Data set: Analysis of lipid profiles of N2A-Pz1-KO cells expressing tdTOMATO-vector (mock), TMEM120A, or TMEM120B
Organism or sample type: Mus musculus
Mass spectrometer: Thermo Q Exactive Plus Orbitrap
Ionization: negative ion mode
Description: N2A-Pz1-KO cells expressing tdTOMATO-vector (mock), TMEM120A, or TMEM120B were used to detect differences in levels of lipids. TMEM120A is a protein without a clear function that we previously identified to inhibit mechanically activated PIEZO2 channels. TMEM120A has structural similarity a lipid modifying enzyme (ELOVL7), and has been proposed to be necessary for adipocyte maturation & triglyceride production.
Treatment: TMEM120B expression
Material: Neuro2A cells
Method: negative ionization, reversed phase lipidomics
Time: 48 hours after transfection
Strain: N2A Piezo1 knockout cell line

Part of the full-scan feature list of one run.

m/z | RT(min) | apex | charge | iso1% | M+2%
231.9786 | 6.06 | 5.3e4 | - | - | -
213.1498 | 6.16 | 1.0e5 | - | - | -
231.9786 | 6.16 | 5.0e4 | - | - | -
206.0071 | 6.20 | 8.7e4 | - | - | -
213.1498 | 6.25 | 9.2e4 | - | - | -
220.9960 | 6.35 | 6.7e4 | - | - | -
253.1446 | 6.38 | 3.6e5 | - | - | -
227.0541 | 6.41 | 6.7e4 | - | - | -
254.1480 | 6.41 | 6.5e4 | - | - | -
209.1548 | 6.41 | 6.4e4 | 1 | 20 | -
206.0071 | 6.45 | 8.9e4 | - | - | -
444.9727 | 6.49 | 1.6e5 | 1 | 12 | -
461.1817 | 6.50 | 2.4e5 | - | - | -
203.0327 | 6.53 | 3.7e5 | - | - | -
206.0071 | 6.53 | 9.3e4 | 1 | 10 | -
462.1851 | 6.53 | 6.5e4 | 1 | 17 | -
250.9761 | 6.56 | 1.2e5 | - | - | -
477.1767 | 6.57 | 4.7e4 | - | - | -
220.9960 | 6.59 | 6.4e4 | - | - | -
227.0541 | 6.60 | 8.1e4 | - | - | -
203.0327 | 6.62 | 3.7e5 | - | - | -
285.1262 | 6.64 | 1.3e5 | - | - | -
494.9694 | 6.77 | 2.5e5 | - | - | -
220.9960 | 6.86 | 5.6e4 | - | - | -
203.0232 | 6.86 | 5.4e4 | - | - | -
248.0801 | 6.86 | 4.9e4 | - | - | -
497.1672 | 6.86 | 4.6e4 | - | - | -
556.2895 | 6.88 | 1.5e5 | 1 | 30 | -
223.0283 | 6.89 | 1.7e5 | - | - | -
218.0064 | 6.93 | 1.5e5 | - | - | -
218.0318 | 6.95 | 7.0e4 | - | - | -
240.0631 | 6.96 | 7.1e4 | - | - | -
309.1708 | 6.97 | 1.8e5 | 1 | 18 | -
240.0593 | 6.97 | 1.7e5 | - | - | -
454.2212 | 6.97 | 8.3e4 | - | - | -
223.0284 | 7.00 | 2.3e5 | - | - | -
241.0566 | 7.00 | 1.2e5 | - | - | -
243.1602 | 7.00 | 9.6e4 | - | - | -
213.1497 | 7.00 | 9.3e4 | - | - | -
270.2075 | 7.02 | 7.4e4 | - | - | -
315.2289 | 7.02 | 6.1e4 | - | - | -
544.9660 | 7.03 | 8.3e4 | 1 | 18 | -
234.9758 | 7.04 | 1.3e5 | - | - | -
218.0311 | 7.05 | 1.1e5 | - | - | -
227.0541 | 7.05 | 9.9e4 | - | - | -
448.3068 | 7.08 | 7.5e4 | - | - | -
234.9758 | 7.09 | 1.4e5 | - | - | -
251.1653 | 7.09 | 9.2e4 | - | - | -
234.9759 | 7.11 | 1.2e5 | - | - | -
245.1758 | 7.12 | 2.8e5 | 1 | 16 | -
225.1497 | 7.12 | 9.7e4 | - | - | -
206.0071 | 7.17 | 9.1e4 | 1 | 13 | -
219.0288 | 7.18 | 6.9e4 | - | - | -
287.1501 | 7.19 | 6.7e4 | - | - | -
225.1497 | 7.22 | 1.5e5 | - | - | -
223.1340 | 7.22 | 1.3e5 | 1 | 13 | -
327.1814 | 7.25 | 8.4e4 | - | - | -
206.0071 | 7.25 | 8.1e4 | 1 | 13 | -
223.1340 | 7.26 | 8.9e4 | - | - | -
242.0823 | 7.26 | 8.8e4 | - | - | -
594.9631 | 7.28 | 7.0e4 | 1 | 16 | -
343.1762 | 7.28 | 4.9e4 | - | - | -
218.0312 | 7.36 | 1.3e5 | - | - | -
473.2181 | 7.37 | 2.1e5 | 1 | 28 | -
294.1791 | 7.38 | 8.7e4 | - | - | -
359.2915 | 7.38 | 4.6e4 | - | - | -
227.0541 | 7.41 | 1.0e5 | 1 | 12 | -
422.3276 | 7.44 | 8.3e4 | - | - | -
218.0312 | 7.47 | 1.2e5 | - | - | -
218.0317 | 7.51 | 1.1e5 | - | - | -
293.1793 | 7.54 | 2.1e5 | - | - | -
255.1966 | 7.54 | 1.1e5 | - | - | -
644.9600 | 7.54 | 7.6e4 | - | - | -
401.3020 | 7.66 | 1.5e5 | 1 | 27 | -
203.0327 | 7.69 | 3.7e5 | - | - | -
467.2438 | 7.69 | 2.4e5 | - | - | -
241.1446 | 7.69 | 1.7e5 | - | - | -
448.1741 | 7.69 | 8.9e4 | - | - | -
201.0255 | 7.70 | 2.0e5 | - | - | -
421.1552 | 7.70 | 1.3e5 | - | - | -
307.1584 | 7.72 | 1.1e5 | - | - | -
243.1965 | 7.72 | 1.0e5 | - | - | -
239.1290 | 7.72 | 9.4e4 | - | - | -
570.3413 | 7.72 | 4.5e4 | - | - | -
226.1530 | 7.73 | 7.4e4 | - | - | -
300.2543 | 7.73 | 4.6e4 | - | - | -
468.2472 | 7.74 | 9.2e4 | - | - | -
243.0855 | 7.75 | 8.4e4 | - | - | -
229.1445 | 7.75 | 7.3e4 | 1 | 16 | -
431.1840 | 7.76 | 6.6e4 | - | - | -
309.1529 | 7.76 | 5.6e4 | - | - | -
350.1253 | 7.78 | 2.6e5 | - | - | -
694.9578 | 7.78 | 7.5e4 | - | - | -
249.1496 | 7.79 | 1.7e5 | - | - | -
227.1653 | 7.79 | 8.4e4 | - | - | -
333.1351 | 7.79 | 6.5e4 | - | - | -
234.9758 | 7.79 | 1.1e5 | - | - | -
323.1063 | 7.79 | 9.7e4 | - | - | -
405.1426 | 7.79 | 4.6e4 | - | - | -
429.1539 | 7.80 | 1.8e5 | - | - | -
370.1758 | 7.80 | 5.1e4 | - | - | -
362.2910 | 7.81 | 1.5e5 | - | - | -
371.1721 | 7.81 | 8.1e4 | - | - | -
311.1684 | 7.81 | 7.4e4 | - | - | -
674.1845 | 7.82 | 9.8e4 | 1 | 40 | -
593.1597 | 7.82 | 6.1e4 | - | - | -
266.1475 | 7.83 | 1.7e5 | - | - | -
409.1665 | 7.83 | 8.9e4 | - | - | -
498.2833 | 7.83 | 8.0e4 | - | - | -
373.0104 | 7.84 | 1.5e5 | - | - | -
511.1567 | 7.84 | 1.2e5 | 1 | 21 | -
267.1547 | 7.84 | 1.2e5 | - | - | -
275.1684 | 7.84 | 6.8e4 | - | - | -
265.2851 | 7.84 | 4.5e4 | - | - | -
695.0300 | 7.85 | 9.5e4 | 1 | 29 | -
271.1913 | 7.85 | 9.4e4 | - | - | -
220.0277 | 7.86 | 7.2e4 | - | - | -
225.1496 | 7.87 | 3.2e5 | - | - | -
299.1486 | 7.87 | 9.2e4 | 1 | 20 | -
283.1551 | 7.87 | 9.0e4 | - | - | -
275.1683 | 7.87 | 7.1e4 | - | - | -
201.1496 | 7.87 | 6.4e4 | - | - | -
311.2226 | 7.88 | 3.2e5 | - | - | -
351.1286 | 7.88 | 4.9e4 | - | - | -
203.0329 | 7.89 | 3.8e5 | - | - | -
553.2843 | 7.89 | 5.8e4 | - | - | -
238.0721 | 7.90 | 5.2e4 | - | - | -
250.9760 | 7.91 | 8.5e4 | - | - | -
220.9906 | 7.91 | 4.9e4 | - | - | -
323.1895 | 7.92 | 9.9e4 | 1 | 26 | -
697.0266 | 7.92 | 7.4e4 | 1 | 24 | 41
312.2260 | 7.92 | 7.3e4 | - | - | -
338.1317 | 7.92 | 4.9e4 | - | - | -
233.1546 | 7.92 | 2.6e5 | - | - | -
551.0317 | 7.92 | 8.8e4 | - | - | -
379.1559 | 7.94 | 1.3e5 | 1 | 22 | -
449.0417 | 7.94 | 8.2e4 | - | - | -
314.0779 | 7.95 | 9.6e4 | - | - | -
495.3799 | 7.95 | 9.3e4 | 1 | 33 | -
313.2383 | 7.95 | 7.5e4 | - | - | -
208.0979 | 7.97 | 1.0e5 | - | - | -
280.1666 | 7.97 | 5.8e4 | - | - | -
469.0291 | 7.98 | 2.1e5 | 1 | 17 | -
476.8760 | 7.98 | 6.3e4 | - | - | -
429.8769 | 7.99 | 2.4e5 | - | - | -
320.9015 | 7.99 | 2.2e5 | - | - | -
491.8690 | 7.99 | 2.1e5 | - | - | -
489.8978 | 7.99 | 2.1e5 | - | - | -
495.8630 | 7.99 | 7.9e4 | - | - | -
472.8819 | 8.00 | 5.1e4 | - | - | -
368.1478 | 8.00 | 4.7e4 | - | - | -
218.0317 | 8.01 | 1.5e5 | - | - | -
498.2469 | 8.01 | 5.5e4 | - | - | -
315.0751 | 8.02 | 5.9e4 | - | - | -
321.1293 | 8.03 | 6.5e4 | - | - | -
744.9538 | 8.03 | 5.8e4 | - | - | -
403.1324 | 8.03 | 5.1e4 | - | - | -
253.1445 | 8.04 | 5.2e4 | - | - | -
239.1264 | 8.04 | 1.3e5 | - | - | -
455.0135 | 8.04 | 9.8e4 | - | - | -
524.2989 | 8.04 | 6.9e4 | 1 | 33 | -
468.8442 | 8.04 | 5.6e4 | - | - | -
493.8660 | 8.05 | 1.6e5 | - | - | -
494.8856 | 8.05 | 1.4e5 | 1 | 15 | -
464.8501 | 8.05 | 1.2e5 | - | - | -
239.1652 | 8.05 | 1.0e5 | 1 | 25 | -
433.8709 | 8.05 | 9.8e4 | - | - | -
474.8790 | 8.05 | 8.3e4 | - | - | -
222.0771 | 8.05 | 7.3e4 | - | - | -
367.2120 | 8.05 | 5.9e4 | - | - | -
201.1132 | 8.05 | 5.6e4 | - | - | -
279.1600 | 8.05 | 4.5e4 | - | - | -
385.1730 | 8.06 | 8.1e4 | - | - | -
550.9100 | 8.06 | 5.7e4 | - | - | -
255.1602 | 8.07 | 2.3e5 | 1 | 17 | -
215.1652 | 8.07 | 1.5e5 | - | - | -
462.8531 | 8.07 | 5.6e4 | - | - | -
354.2647 | 8.07 | 4.7e4 | - | - | -
316.9074 | 8.08 | 3.6e5 | 1 | 9 | -
434.8646 | 8.08 | 2.0e5 | - | - | -
282.9279 | 8.08 | 1.2e5 | - | - | -
466.8472 | 8.08 | 9.8e4 | - | - | -
489.8721 | 8.09 | 1.1e5 | - | - | -
280.9308 | 8.10 | 1.2e5 | - | - | -
322.8986 | 8.10 | 5.4e4 | - | - | -
371.2437 | 8.10 | 4.8e4 | - | - | -
431.8739 | 8.11 | 1.9e5 | - | - | -
617.2732 | 8.11 | 1.2e5 | 1 | 32 | -
383.1759 | 8.11 | 1.2e5 | 1 | 32 | -
285.0355 | 8.11 | 1.1e5 | 1 | 18 | -
273.2070 | 8.11 | 1.0e5 | 1 | 19 | -
455.2413 | 8.11 | 9.2e4 | - | - | -
347.1992 | 8.11 | 6.6e4 | - | - | -
310.1774 | 8.12 | 8.3e4 | - | - | -
357.1715 | 8.12 | 7.5e4 | - | - | -
276.1718 | 8.13 | 1.8e5 | - | - | -
450.3586 | 8.13 | 9.0e4 | 1 | 32 | -
355.2124 | 8.13 | 5.9e4 | - | - | -
593.2729 | 8.14 | 5.4e4 | 1 | 40 | -
201.0255 | 8.15 | 1.9e5 | - | - | -
